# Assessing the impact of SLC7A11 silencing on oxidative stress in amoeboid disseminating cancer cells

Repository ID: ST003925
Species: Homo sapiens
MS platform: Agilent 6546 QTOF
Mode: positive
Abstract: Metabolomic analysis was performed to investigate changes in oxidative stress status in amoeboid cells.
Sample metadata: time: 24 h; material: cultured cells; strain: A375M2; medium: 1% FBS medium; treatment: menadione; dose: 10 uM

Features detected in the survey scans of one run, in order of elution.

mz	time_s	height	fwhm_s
136.966	231	2.0e4	17
214.980	231	1.6e4	16
138.963	231	1.1e4	17
154.940	231	8.4e3	16
120.953	231	7.0e3	23
102.942	231	6.9e3	27
121.943	232	8.6e3	16
118.085	233	1.3e4	20
216.977	233	9.1e3	16
242.000	237	1.2e4	16
132.076	237	1.1e4	25
122.070	241	6.7e3	17
236.898	243	8.6e3	18
329.272	243	8.0e3	12
129.138	245	2.5e4	11
246.933	245	6.1e3	18
112.111	246	2.1e4	10
100.990	249	7.5e3	6
340.268	249	5.5e3	12
206.998	249	5.5e3	4
202.179	250	3.0e4	8
254.185	250	1.8e4	13
176.946	250	1.3e4	5
220.018	250	1.3e4	6
218.939	250	1.3e4	17
182.963	250	1.1e4	5
170.011	250	9.5e3	23
343.232	250	9.4e3	5
109.990	250	8.5e3	24
128.985	250	8.2e3	4
160.981	250	7.9e3	5
314.938	250	7.8e3	4
138.973	250	7.7e3	5
132.956	250	7.7e3	5
351.993	250	6.3e3	5
185.028	250	5.9e3	5
396.258	251	3.3e4	10
214.154	251	1.9e4	5
232.978	251	1.9e4	5
385.072	251	1.8e4	7
258.108	251	1.8e4	12
134.978	251	1.6e4	6
292.956	251	1.4e4	5
330.011	251	1.1e4	7
139.023	251	1.0e4	7
115.122	251	9.6e3	5
102.090	251	9.4e3	8
368.971	251	9.3e3	7
330.927	251	7.5e3	7
427.006	251	7.3e3	11
116.967	251	7.0e3	6
106.064	252	1.5e4	7
192.997	252	1.5e4	5
188.988	252	1.1e4	6
123.067	252	9.2e3	7
331.013	252	8.7e3	5
258.978	252	7.9e3	6
214.010	252	7.3e3	3
173.010	252	6.7e3	7
379.056	252	6.7e3	8
254.997	252	6.6e3	4
105.044	252	6.1e3	7
428.008	252	5.9e3	6
167.018	252	5.6e3	6
390.050	252	5.5e3	6
198.036	253	2.9e4	6
236.996	253	2.9e4	6
423.006	253	1.8e4	5
406.027	253	1.3e4	6
118.085	253	1.2e4	7
230.980	253	9.8e3	5
407.029	253	9.5e3	6
144.101	253	9.4e3	7
241.078	253	8.7e3	5
272.170	253	8.3e3	6
444.987	253	7.2e3	6
406.942	253	6.8e3	8
124.990	253	6.7e3	7
145.049	253	5.7e3	6
531.021	253	5.5e3	6
235.117	253	5.5e3	8
405.025	254	2.6e4	7
509.039	254	1.5e4	6
503.022	254	1.5e4	6
465.064	254	1.5e4	6
183.112	254	1.3e4	13
464.061	254	1.3e4	7
400.119	254	1.3e4	4
105.000	254	1.2e4	5
281.123	254	1.1e4	8
184.072	254	1.0e4	13
248.030	254	9.3e3	6
314.205	254	9.1e3	10
635.132	254	8.4e3	6
389.047	254	8.1e3	9
230.989	254	7.8e3	5
111.007	254	7.2e3	9
195.001	254	7.2e3	7
451.001	254	6.6e3	6
775.063	254	6.2e3	5
